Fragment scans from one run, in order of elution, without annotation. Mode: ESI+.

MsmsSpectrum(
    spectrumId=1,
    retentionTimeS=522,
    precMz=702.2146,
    ions=[(699.5009,999),(355.0739,839),(700.5048,673),(373.0854,593),(297.0846,523),(299.0615,497),(285.0081,492),(371.1051,383),(445.1187,285),(429.0824,267),(266.9976,259),(446.1139,251),(357.0602,248),(341.3163,246),(702.2048,246),(273.1246,243),(521.1376,243),(374.0767,233),(281.0493,228),(87.0388,220),(125.0859,202),(316.1181,199),(223.0615,189),(341.0089,186),(698.4496,184),(358.2746,181),(415.2175,176),(700.5779,176),(121.0968,173),(139.0483,171),(393.2728,171),(291.2249,168),(297.1537,168),(383.2281,168),(209.0079,166),(179.0730,163)]
)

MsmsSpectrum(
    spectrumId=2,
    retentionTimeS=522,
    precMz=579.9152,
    ions=[(173.1538,999),(115.1114,596),(243.1781,267),(579.9217,223),(571.4119,217),(577.4044,217),(231.1934,202),(214.1570,184),(193.1443,183),(101.0964,180),(560.4980,180),(185.1327,171),(174.1576,148),(255.1575,146),(117.0895,144),(232.1999,131),(116.1130,129),(281.2460,128),(371.2318,119),(269.2506,113),(302.2249,106),(184.1006,105),(331.2115,101),(561.4507,99),(251.1850,98),(561.5130,98),(273.1906,90),(577.4629,86)]
)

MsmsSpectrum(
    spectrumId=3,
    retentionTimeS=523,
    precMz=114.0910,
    ions=[(114.0910,999),(96.0857,108)]
)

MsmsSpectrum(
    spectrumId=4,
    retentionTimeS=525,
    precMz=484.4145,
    ions=[(484.4133,999),(481.3713,210),(482.3708,195),(147.1188,166),(482.4041,137),(441.2869,127),(365.2821,111),(366.2871,108),(109.1040,102),(464.4471,98),(231.2099,91),(250.2460,86),(189.1662,79),(113.0564,72),(276.1584,72),(98.0939,69),(265.1562,69),(107.0876,67),(408.2997,67),(250.2675,66),(95.0810,65),(282.2525,65),(91.0513,61),(306.2889,61),(446.4432,61),(245.1401,58),(239.2552,57),(340.3066,57),(137.0877,56),(237.1020,55),(184.1767,53),(119.0823,51),(205.1618,50),(437.3321,50),(241.2117,48),(264.2649,48)]
)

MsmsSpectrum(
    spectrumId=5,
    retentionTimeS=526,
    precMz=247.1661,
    ions=[(124.0848,999),(247.1698,673),(125.0886,221),(174.1268,93)]
)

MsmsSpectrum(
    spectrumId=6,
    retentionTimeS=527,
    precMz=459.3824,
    ions=[(459.3761,999),(163.1465,568),(109.1009,526),(175.1515,498),(177.1592,480),(121.1008,393),(217.1935,358),(215.1782,347),(159.1053,340),(403.3690,340),(441.4018,326),(457.3440,315),(383.3069,291),(187.1501,273),(155.1016,263),(247.1971,263),(115.0570,260),(249.1810,249),(161.1350,228),(231.2095,228),(285.2526,224),(95.0865,221),(151.1501,221),(189.1587,221),(107.0851,217),(259.2469,214),(423.3708,210),(244.2046,200),(277.2932,200),(439.3587,186),(201.1644,182),(411.3514,182),(143.1024,175),(391.3148,175),(441.3696,175),(291.2266,172)]
)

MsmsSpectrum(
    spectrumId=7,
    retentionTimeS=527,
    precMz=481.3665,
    ions=[(481.3706,999),(365.2822,496),(479.3633,362),(464.4440,359),(366.2818,299),(441.2933,186),(238.2530,184),(264.2717,171),(171.1573,162),(255.2029,139),(423.3224,137),(228.2363,126),(250.2511,126),(246.2134,121),(478.2613,119),(185.1772,110),(217.1214,108),(422.3218,105),(434.3742,99),(123.0386,97),(335.1868,97),(237.2373,94),(263.1226,92),(223.1998,88),(106.0684,85),(331.0310,85),(381.2970,85),(254.2410,79),(229.1814,76),(281.2483,74),(174.0123,72),(184.1630,70),(236.2427,70),(463.3530,70),(242.2103,63),(318.3073,63)]
)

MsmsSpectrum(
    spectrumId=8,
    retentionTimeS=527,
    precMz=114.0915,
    ions=[(114.0927,999),(114.0522,135)]
)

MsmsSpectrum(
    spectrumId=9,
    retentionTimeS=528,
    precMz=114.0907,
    ions=[(114.0913,999),(113.0696,165)]
)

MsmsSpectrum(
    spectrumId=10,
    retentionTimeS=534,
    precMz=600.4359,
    ions=[(173.1531,999),(115.1112,738),(175.1320,629),(117.0912,488),(233.1758,437),(231.1938,306),(174.1581,219),(429.2787,213),(101.0944,199),(371.2383,172),(289.2355,152),(214.1573,145),(291.2156,136),(272.1960,132),(347.2820,113),(124.0861,107),(427.3078,97),(311.2154,97),(387.2766,87),(116.1170,83),(485.3491,79),(234.1816,71),(309.2332,69),(313.2025,68),(99.0814,66),(487.3228,66),(193.1417,65),(176.1393,57),(369.2620,56),(543.3928,56),(387.2437,54),(249.2091,53),(272.7031,51),(255.1578,48),(232.2001,45),(243.1739,45)]
)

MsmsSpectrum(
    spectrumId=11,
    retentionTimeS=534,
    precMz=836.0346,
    ions=[(836.0315,999),(173.1546,409),(808.0205,352),(115.1107,257),(543.9579,247),(97.0660,226),(545.3724,222),(715.5294,210),(227.1460,208),(833.6046,205),(675.9760,198),(197.2003,194),(319.9268,194),(333.1364,194),(809.0018,191),(243.1829,189),(351.3181,187),(360.2186,175),(251.1960,173),(505.3444,173),(453.3553,168),(297.2076,163),(133.0950,161),(175.1466,156),(213.1529,154),(317.9447,154),(557.3539,152),(171.1372,149),(194.0045,147),(276.9806,145),(310.2880,145),(750.0091,142),(117.0951,140),(223.1757,138),(297.2424,135),(203.1213,133)]
)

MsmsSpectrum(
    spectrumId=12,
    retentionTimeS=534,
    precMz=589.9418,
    ions=[(117.0913,999),(115.1120,902),(173.1540,864),(175.1321,672),(233.1754,453),(291.2162,241),(115.0761,199),(349.2590,136),(174.1544,106),(116.1151,96),(234.1773,87),(176.1359,83),(407.3004,80),(231.1964,67),(118.0916,66),(465.3358,53),(101.0964,46),(191.1694,42),(173.1190,42),(116.0813,40),(367.2718,39),(425.3110,37),(309.2282,35),(159.1420,34),(251.1801,32),(541.3980,28),(99.0776,27),(87.0411,26),(232.1982,25),(231.1629,23),(466.3512,23),(523.3753,22),(135.1014,22),(261.1752,20),(257.2259,18),(97.1030,17)]
)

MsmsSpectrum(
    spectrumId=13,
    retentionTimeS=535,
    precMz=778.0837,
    ions=[(693.9896,999),(736.0429,355),(778.0858,282),(694.9872,257),(561.9696,142),(429.9461,109),(233.1754,106),(541.9588,105),(775.5759,88),(737.0379,80),(337.9420,76),(173.1194,66),(449.9541,66),(297.9287,65),(369.0061,60),(695.9870,59),(357.9565,55),(107.0847,54),(153.9895,53),(192.0960,49),(255.2378,46),(323.9696,46),(462.4075,46),(101.0927,45),(157.1239,44),(117.0925,43),(175.1317,43),(540.3830,43),(307.9772,42),(244.9216,41),(661.4470,41),(125.0962,40),(241.1611,39),(369.9298,39),(87.0417,39),(393.2819,39)]
)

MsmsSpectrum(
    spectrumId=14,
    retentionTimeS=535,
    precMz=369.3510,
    ions=[(369.3468,999),(161.1332,857),(121.0990,622),(367.3314,540),(203.1820,525),(175.1507,500),(215.1761,372),(351.2592,357),(157.1035,316),(199.1641,301),(346.2261,291),(367.3032,280),(109.1003,275),(203.0258,265),(204.1777,265),(177.1633,255),(259.2475,255),(367.3678,250),(147.1146,245),(350.2399,219),(179.0662,209),(273.2521,204),(266.9898,189),(275.2661,183),(162.1372,178),(350.3481,168),(367.2065,163),(250.9644,158),(290.1342,148),(303.0178,117),(366.8605,117),(233.2445,107),(355.0614,82)]
)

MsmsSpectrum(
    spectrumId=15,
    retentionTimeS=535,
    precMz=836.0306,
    ions=[(836.0322,999),(808.0049,663),(233.1757,363),(117.0862,325),(173.1536,199),(123.0790,179),(832.5698,179),(358.9375,172),(269.2499,170),(175.9874,159),(619.4388,157),(255.2300,150),(675.9741,148),(227.9279,146),(631.4399,146),(833.5593,146),(411.9411,143),(159.1364,139),(115.1119,134),(183.1355,130),(388.2796,130),(246.9223,125),(241.2174,123),(455.9467,123),(677.4810,123),(234.1703,121),(341.2452,121),(785.5634,121),(125.0933,119),(204.1279,119),(175.1288,114),(360.9274,114),(405.2770,112),(486.3425,112),(583.9719,112),(297.2759,110)]
)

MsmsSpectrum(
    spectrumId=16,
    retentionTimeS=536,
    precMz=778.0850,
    ions=[(693.9940,999),(778.0870,510),(736.0365,435),(561.9745,140),(449.9532,115),(317.9347,85),(737.0516,84),(694.9874,79),(233.1722,70),(175.1326,67),(775.5842,67),(776.5130,53),(117.0922,49),(171.1434,48),(227.1752,44),(245.9228,41),(621.4164,40),(281.2533,38),(409.9397,37),(521.9518,37),(309.2371,37),(391.2021,37),(103.0767,36),(563.3693,35),(405.3426,35),(101.0640,34),(591.3854,34),(176.1378,34),(447.3043,33),(562.9681,33),(193.1934,32),(205.1482,31),(314.2791,31),(341.2239,31),(440.0106,31),(486.3475,30)]
)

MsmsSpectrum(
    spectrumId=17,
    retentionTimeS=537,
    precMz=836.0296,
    ions=[(836.0283,999),(173.1536,702),(808.0080,628),(175.1335,522),(101.0953,243),(233.1724,223),(319.9320,195),(117.0928,191),(539.8596,175),(231.1910,173),(563.3824,160),(543.9735,156),(323.2180,154),(281.2396,147),(314.1649,147),(298.2854,143),(451.9397,137),(263.1769,132),(424.3080,132),(133.1037,130),(420.2787,130),(683.7260,128),(328.9706,124),(429.2875,124),(233.2049,121),(268.1615,121),(283.2625,121),(290.2468,119),(327.9883,119),(382.3391,119),(480.3214,113),(451.9680,111),(675.9786,111),(199.1078,108),(309.9751,108),(371.0472,108)]
)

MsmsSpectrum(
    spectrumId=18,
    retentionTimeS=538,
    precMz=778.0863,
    ions=[(693.9878,999),(778.0841,465),(736.0421,198),(561.9695,123),(317.9371,101),(541.9673,95),(297.9278,69),(429.9580,64),(175.1356,62),(233.1729,54),(235.9914,54),(143.1080,48),(258.1614,48),(245.9351,46),(505.3338,46),(291.2189,45),(187.1135,44),(431.9615,41),(87.0444,41),(307.9915,41),(163.1114,40),(192.9529,40),(197.1167,40),(231.1655,39),(483.3116,38),(621.4146,38),(101.0985,38),(281.2471,38),(173.1177,37),(267.9955,37),(331.2404,36),(350.2654,34),(469.9647,34),(737.0217,34),(414.3080,34),(563.3747,33)]
)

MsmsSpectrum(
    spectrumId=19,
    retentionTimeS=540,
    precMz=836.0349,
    ions=[(836.0426,999),(807.9931,519),(115.1130,211),(173.1494,179),(227.9242,179),(117.0895,169),(655.9736,162),(513.2200,148),(349.2718,129),(543.9467,127),(667.4146,127),(131.0288,117),(159.1405,117),(272.2043,117),(268.2383,115),(432.3049,115),(233.1828,113),(257.2525,112),(451.9631,107),(177.1429,105),(546.3684,105),(115.0716,101),(375.3189,101),(234.9698,100),(101.0940,98),(185.1789,98),(256.1725,96),(733.4878,96),(680.4686,95),(292.9160,91),(291.2248,88),(833.5607,88),(178.1446,86),(271.2006,86),(484.3495,86),(523.9504,86)]
)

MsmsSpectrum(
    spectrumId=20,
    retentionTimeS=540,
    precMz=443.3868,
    ions=[(425.3694,999),(443.3831,718),(109.0975,579),(285.2592,407),(426.3755,380),(107.0837,346),(212.1811,346),(137.1048,324),(397.2679,324),(159.1221,298),(195.1754,298),(257.2292,290),(156.1007,277),(369.2671,268),(339.1844,260),(239.2265,246),(351.2139,246),(289.1922,238),(169.1912,234),(425.3225,234),(270.2493,225),(232.2163,216),(125.1302,212),(169.1208,212),(343.3043,212),(399.2227,212),(211.2090,208),(135.1168,199),(235.2111,199),(409.2275,199),(258.2232,195),(177.1603,190),(183.0638,190),(387.3442,173),(441.3316,173),(359.0227,160)]
)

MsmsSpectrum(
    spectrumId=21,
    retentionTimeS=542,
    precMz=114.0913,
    ions=[(114.0893,999),(114.0323,183)]
)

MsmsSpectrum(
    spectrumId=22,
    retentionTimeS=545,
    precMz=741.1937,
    ions=[(299.0600,999),(503.1084,503),(429.0846,393),(300.0611,325),(359.0262,304),(239.0935,279),(504.1054,275),(301.0573,243),(167.0528,197),(281.0485,182),(355.0633,180),(415.0396,177),(360.0222,173),(291.2149,164),(295.1057,162),(344.9798,158),(225.0477,116),(341.0235,107),(207.0395,101),(177.1334,98),(431.0772,93),(371.0878,92),(373.0917,90),(115.0830,89),(234.1803,86),(181.0998,84),(342.0161,84),(240.0983,83),(227.1950,75),(344.0037,75),(358.0741,74),(530.3455,73),(203.1377,72),(227.0197,66),(261.1671,66),(286.0067,66)]
)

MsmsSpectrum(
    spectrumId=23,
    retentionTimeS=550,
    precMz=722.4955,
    ions=[(663.4490,999),(495.2617,831),(607.3940,614),(383.1404,579),(327.0858,411),(664.4547,310),(439.2010,305),(552.3359,255),(496.2792,232),(440.2039,200),(665.4611,194),(551.3183,168),(384.1493,154),(608.3890,134),(326.9670,113),(113.1309,105),(243.1544,100),(299.2861,98),(177.1261,96),(183.2160,95),(443.2669,89),(327.2325,88),(223.2000,86),(252.0500,85),(349.2634,85),(101.0618,83),(195.1413,80),(609.3895,80),(135.0435,79),(389.2511,74),(666.4891,71),(176.1341,70),(135.1133,68),(233.1889,66),(99.0810,65),(125.1340,65)]
)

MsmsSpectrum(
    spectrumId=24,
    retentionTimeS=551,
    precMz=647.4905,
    ions=[(117.0913,999),(173.1537,879),(175.1329,602),(115.1117,539),(233.1748,461),(291.2189,225),(231.1954,201),(115.0739,154),(176.1360,87),(174.1569,85),(101.0953,85),(234.1861,68),(349.2601,67),(465.3417,66),(116.1150,50),(292.2183,49),(118.0923,44),(157.1221,40),(407.3015,39),(408.3064,35),(309.2250,33),(232.1900,32),(523.3914,31),(159.1361,28),(99.0789,27),(139.1112,27),(253.2149,26),(251.1924,24),(235.1785,23),(217.1799,21),(639.4637,19),(467.3533,19),(289.2080,19),(425.3141,19),(483.3547,18),(236.1994,17)]
)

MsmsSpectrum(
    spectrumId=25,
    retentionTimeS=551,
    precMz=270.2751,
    ions=[(213.1525,999),(123.0798,826),(235.2048,760),(187.1455,693),(175.1429,679),(241.1946,666),(254.1591,426),(189.1689,147)]
)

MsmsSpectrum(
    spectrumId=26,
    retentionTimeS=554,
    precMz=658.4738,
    ions=[(173.1537,999),(115.1114,593),(117.0909,365),(233.1747,324),(175.1340,254),(231.1949,242),(214.1561,175),(243.1758,122),(174.1574,106),(272.1961,101),(429.2858,86),(291.2155,75),(101.0963,74),(371.2381,51),(427.2972,51),(116.1144,51),(232.1975,50),(289.2354,47),(387.2705,44),(369.2626,44),(234.1783,43),(311.2187,42),(255.1555,41),(185.1333,40),(347.2736,40),(349.2581,40),(159.1341,37),(601.4232,36),(249.2047,35),(407.2964,32),(115.0757,30),(251.1834,28),(272.6953,28),(487.3323,27),(298.7413,25),(301.2190,24)]
)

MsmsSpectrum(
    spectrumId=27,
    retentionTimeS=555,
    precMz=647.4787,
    ions=[(173.1537,999),(117.0905,946),(175.1328,720),(115.1115,637),(233.1743,538),(231.1969,259),(291.2159,205),(349.2586,181),(174.1570,165),(115.0749,131),(101.0956,114),(234.1799,99),(176.1347,93),(407.3009,88),(465.3445,77),(116.1141,61),(118.0948,61),(157.1229,55),(99.0807,50),(292.2185,50),(159.1371,49),(350.2644,48),(425.3092,42),(289.2413,41),(523.3854,38),(177.1506,35),(367.2718,31),(251.1859,27),(173.1192,27),(232.1978,26),(231.1600,24),(189.1505,22),(466.3470,20),(102.0978,19),(133.0861,18),(87.0451,17)]
)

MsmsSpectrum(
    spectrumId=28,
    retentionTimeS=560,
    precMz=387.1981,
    ions=[(387.1978,999),(328.2525,247),(107.0892,174),(385.3456,167),(165.0857,162),(385.2652,160),(341.1233,126),(371.2728,101),(181.1179,96),(341.1678,87),(229.0305,82),(283.1602,82),(351.2059,78),(369.3159,78)]
)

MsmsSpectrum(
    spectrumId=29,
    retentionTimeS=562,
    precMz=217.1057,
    ions=[(217.1052,999),(140.0754,176),(111.1181,125),(201.1691,110)]
)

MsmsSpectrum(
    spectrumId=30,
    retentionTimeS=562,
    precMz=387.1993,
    ions=[(387.2016,999),(385.3434,932),(97.0629,331),(95.0865,237),(215.1384,210),(327.0798,200),(327.3099,177),(177.1134,140),(385.2202,120),(171.0689,117),(385.2517,114),(333.3468,100),(109.0650,60),(192.7794,60)]
)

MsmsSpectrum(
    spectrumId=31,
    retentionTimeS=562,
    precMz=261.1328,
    ions=[(261.1297,999),(201.1133,217)]
)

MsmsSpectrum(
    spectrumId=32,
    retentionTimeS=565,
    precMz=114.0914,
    ions=[(114.0904,999),(113.9644,124),(113.0708,113)]
)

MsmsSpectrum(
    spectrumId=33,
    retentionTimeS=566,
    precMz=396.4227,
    ions=[(199.0790,999),(250.9424,713),(215.1621,453),(184.1243,436),(299.1576,403),(251.1799,310),(377.3235,252),(394.3481,202)]
)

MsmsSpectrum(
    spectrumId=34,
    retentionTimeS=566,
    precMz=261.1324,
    ions=[(261.1329,999),(236.8756,164),(215.8919,136),(218.0950,92),(259.3086,77)]
)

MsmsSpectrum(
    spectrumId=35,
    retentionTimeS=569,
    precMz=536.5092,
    ions=[(264.2678,999),(518.4888,801),(282.2764,370),(265.2764,273),(292.3014,173),(536.5015,161),(175.1340,138),(519.4935,138),(266.0308,135),(489.7994,135),(252.2783,132),(95.0843,110),(107.0857,107),(303.2642,103),(247.2441,101),(364.1628,101),(242.1719,100),(415.8186,98),(115.1102,91),(249.1483,89),(283.2337,89),(487.8078,81),(129.0556,80),(233.1688,78),(226.8970,77),(270.2141,75),(290.7912,75),(123.0664,74),(256.2682,74),(273.8018,72),(361.3331,66),(169.0806,60),(263.2552,60),(500.4838,60),(501.5103,58),(207.1763,57)]
)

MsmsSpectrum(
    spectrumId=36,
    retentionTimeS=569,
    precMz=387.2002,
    ions=[(387.1952,999),(385.2574,423),(368.2594,183),(229.0423,163),(305.1210,130),(254.2443,120),(309.2034,106),(385.3145,94),(182.9909,79),(227.1322,53)]
)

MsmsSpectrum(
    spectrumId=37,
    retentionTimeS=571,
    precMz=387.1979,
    ions=[(387.1961,999),(385.2870,269),(311.1933,170),(269.0764,138),(341.1952,138),(167.0559,134),(385.2442,124),(225.0362,94),(244.0835,76),(226.0209,60),(285.1301,60)]
)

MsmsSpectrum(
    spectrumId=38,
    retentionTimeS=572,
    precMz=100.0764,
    ions=[(100.0751,999),(100.1076,51)]
)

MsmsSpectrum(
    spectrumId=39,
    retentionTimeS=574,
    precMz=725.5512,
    ions=[(725.5535,999),(173.1526,79),(723.5629,78),(723.5978,51),(723.5160,43),(309.2773,35),(330.2358,34),(722.6244,34),(97.0064,30),(115.1100,29),(521.4105,29),(603.3981,29),(663.4448,29),(227.0819,28),(233.1813,28),(496.2527,28),(495.2714,27),(231.1965,26),(256.1512,26),(220.2124,25),(293.1775,24),(427.3033,24),(191.1694,23),(313.1939,23),(721.5986,22),(471.3182,22),(709.6600,21),(205.0765,20),(429.2875,20),(159.1285,19),(207.0841,19),(711.5527,19),(99.0817,19),(291.2134,19)]
)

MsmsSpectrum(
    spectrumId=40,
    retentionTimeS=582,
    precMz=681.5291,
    ions=[(681.5229,999),(597.9434,340),(597.9686,340),(679.5093,280),(262.2010,209),(241.2191,201),(679.5439,186),(277.2119,162),(117.0919,158),(322.1807,149),(385.2248,147),(599.9694,145),(397.2901,143),(678.4308,135),(435.1972,132),(157.0834,128),(157.1259,128),(515.1051,128),(163.1511,120),(275.2389,115),(291.2171,115),(119.0879,111),(639.9907,111),(279.2358,102),(310.2696,102),(333.2760,102),(625.0508,102),(450.9447,98),(679.4492,98),(285.2891,94),(285.9020,94),(304.1464,83),(678.4939,83),(489.4715,77),(599.9312,75),(649.5641,70)]
)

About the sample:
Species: Homo sapiens
Acquired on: maXis
Study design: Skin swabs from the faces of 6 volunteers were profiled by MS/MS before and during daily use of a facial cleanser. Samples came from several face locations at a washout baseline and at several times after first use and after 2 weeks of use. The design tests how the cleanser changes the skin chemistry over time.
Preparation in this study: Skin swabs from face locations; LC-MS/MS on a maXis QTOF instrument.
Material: facial skin swab
Time: day 14, 0 hours after use
Treatment: Colgate facial cleanser
Data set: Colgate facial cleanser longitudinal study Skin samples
